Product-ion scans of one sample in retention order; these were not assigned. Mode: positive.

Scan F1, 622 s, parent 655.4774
<MZ>158.9590 226.9470 317.2025 318.2057 373.2266 374.2357 653.4236 653.7590 655.4763</MZ>
<height>1 4 15 3 8 2 6 7 100</height>

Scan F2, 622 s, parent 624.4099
<MZ>226.9472 393.9593 477.9785 539.9936 558.0029 558.4741 622.0152 624.4113</MZ>
<height>3 2 3 9 4 2 100 11</height>

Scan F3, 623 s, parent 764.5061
<MZ>90.9746 95.0830 129.9860 131.0831 158.9599 216.9188 226.9459 239.2327 265.9535 282.2693 313.2701 354.2697 623.4901 624.4951 625.5024 762.8094</MZ>
<height>10 6 5 7 8 7 24 5 6 6 9 9 100 59 12 5</height>

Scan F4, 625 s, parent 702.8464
<MZ>90.9741 129.9855 158.9608 226.9476 227.9536 265.9565 294.9320 362.9183 430.9069 698.9692 699.3975 699.4843 699.9852 700.4006 700.5007 700.5820</MZ>
<height>3 3 24 100 6 4 8 13 3 10 5 15 6 4 8 3</height>

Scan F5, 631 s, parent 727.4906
<MZ>390.8471 648.5375 727.4968</MZ>
<height>4 8 100</height>

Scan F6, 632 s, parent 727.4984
<MZ>648.5452 649.5490 727.4998</MZ>
<height>5 4 100</height>

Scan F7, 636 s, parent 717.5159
<MZ>90.9752 158.9621 226.9482 243.9393 330.8853 335.2124 336.2203 383.3105 416.8778 420.8429 461.2766 466.8560 629.4667 715.4966 717.5129</MZ>
<height>4 8 15 3 3 15 2 5 4 5 9 4 4 9 100</height>

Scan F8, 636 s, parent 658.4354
<MZ>158.9620 226.9498 319.2213 375.2500 655.4745 656.4832 658.4319</MZ>
<height>7 8 5 6 19 13 100</height>

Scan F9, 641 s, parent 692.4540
<MZ>90.9732 129.9845 158.9640 216.9196 218.9188 226.9482 265.9610 311.2863 420.8787 675.4311 692.4529</MZ>
<height>6 8 17 31 7 75 7 12 9 6 100</height>

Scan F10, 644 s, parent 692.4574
<MZ>90.9764 129.9879 158.9636 216.9183 218.9144 226.9495 311.2906 420.8783 692.4577</MZ>
<height>6 5 8 16 8 44 14 5 100</height>

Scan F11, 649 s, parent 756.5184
<MZ>216.9232 226.9492 265.9582 362.9154 756.5143</MZ>
<height>6 12 5 3 100</height>

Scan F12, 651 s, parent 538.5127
<MZ>129.9876 252.2653 253.2704 256.2604 264.2654 265.2678 282.2757 283.2797 520.5015</MZ>
<height>5 12 2 3 100 22 16 3 3</height>

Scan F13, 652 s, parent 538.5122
<MZ>129.9861 158.9627 252.2675 253.2717 264.2653 265.2682 282.2755 283.2790 520.4987</MZ>
<height>4 3 13 3 100 19 18 4 2</height>

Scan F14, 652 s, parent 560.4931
<MZ>90.9748 158.9623 226.9489 240.9149 308.8999 560.4932</MZ>
<height>5 10 8 6 5 100</height>

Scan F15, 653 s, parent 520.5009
<MZ>90.9759 252.2646 253.2668 256.2606 264.2653 265.2680 282.2765 283.2740</MZ>
<height>3 10 3 3 100 13 15 4</height>

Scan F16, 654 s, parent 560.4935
<MZ>90.9754 129.9871 158.9620 226.9464 240.9147 308.9026 560.4926</MZ>
<height>6 4 10 5 4 3 100</height>

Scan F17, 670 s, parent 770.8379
<MZ>90.9766 158.9631 226.9495 227.9516 228.9543 265.9600 294.9371 362.9199 430.9113</MZ>
<height>7 17 100 2 3 5 8 20 10</height>

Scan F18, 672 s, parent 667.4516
<MZ>90.9756 129.9876 158.9623 226.9491 265.9601 294.9414 362.9272 667.4477</MZ>
<height>9 6 32 74 6 4 6 100</height>

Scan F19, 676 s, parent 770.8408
<MZ>90.9750 158.9629 226.9497 227.9513 265.9608 294.9352 362.9235 363.9246 430.9115 498.8983 727.4650</MZ>
<height>5 13 100 4 4 9 23 3 13 3 2</height>

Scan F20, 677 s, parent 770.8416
<MZ>90.9761 158.9629 226.9504 227.9513 265.9601 294.9381 362.9224 430.9111 498.8935</MZ>
<height>3 19 100 4 4 5 20 11 3</height>

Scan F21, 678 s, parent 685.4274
<MZ>226.9497 667.4514 682.1214 682.4592 682.7918 683.1308 685.4282</MZ>
<height>1 1 1 2 1 1 100</height>

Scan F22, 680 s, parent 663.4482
<MZ>90.9765 129.9875 158.9647 226.9499 383.1378 439.1974 440.2028 441.2081 495.2617 496.2655 497.2610 551.3233 552.3251 553.3334 607.3875 608.3873 609.4059 663.4481</MZ>
<height>4 3 11 13 7 33 11 3 100 39 5 81 26 5 42 17 4 22</height>

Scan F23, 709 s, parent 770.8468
<MZ>90.9765 129.9872 158.9645 226.9507 227.9564 228.9532 265.9614 294.9374 362.9261 430.9109 498.8982</MZ>
<height>5 2 20 100 4 3 5 7 23 15 4</height>

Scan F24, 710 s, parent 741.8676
<MZ>90.9774 129.9875 158.9620 197.9749 226.9500 265.9145 265.9620 266.9658 294.9386 352.8359 362.9258 401.9370 430.9082 469.9238 599.5059</MZ>
<height>10 24 22 12 84 5 100 11 5 5 17 17 5 6 12</height>

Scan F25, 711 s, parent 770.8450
<MZ>90.9770 158.9640 226.9514 227.9554 265.9590 294.9367 362.9258 363.9299 430.9099</MZ>
<height>4 21 100 3 5 6 27 3 14</height>

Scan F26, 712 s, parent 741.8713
<MZ>90.9769 129.9875 158.9637 197.9732 226.9518 265.9618 294.9371 362.9247 401.9381 430.9077 469.9174 599.4946 600.5053</MZ>
<height>11 23 19 8 62 100 6 11 13 6 7 8 4</height>

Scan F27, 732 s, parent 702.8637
<MZ>90.9776 146.9817 158.9652 184.0749 216.9212 220.9341 226.9531 227.9515 288.9226 292.9147 294.9403 300.9167 304.8954 350.8918 362.9249 418.8757 430.9187 540.8030</MZ>
<height>14 2 30 18 3 4 100 4 17 4 2 2 3 3 8 3 3 2</height>

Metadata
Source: Mus musculus
Mass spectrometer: impact
Preparation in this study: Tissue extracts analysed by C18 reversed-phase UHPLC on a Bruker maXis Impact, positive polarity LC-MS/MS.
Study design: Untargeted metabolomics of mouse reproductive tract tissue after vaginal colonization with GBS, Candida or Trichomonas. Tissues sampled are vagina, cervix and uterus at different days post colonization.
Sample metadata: method: C18 RP-UHPLC positive maXis Impact; material: uterus; treatment: GBS colonization
MassIVE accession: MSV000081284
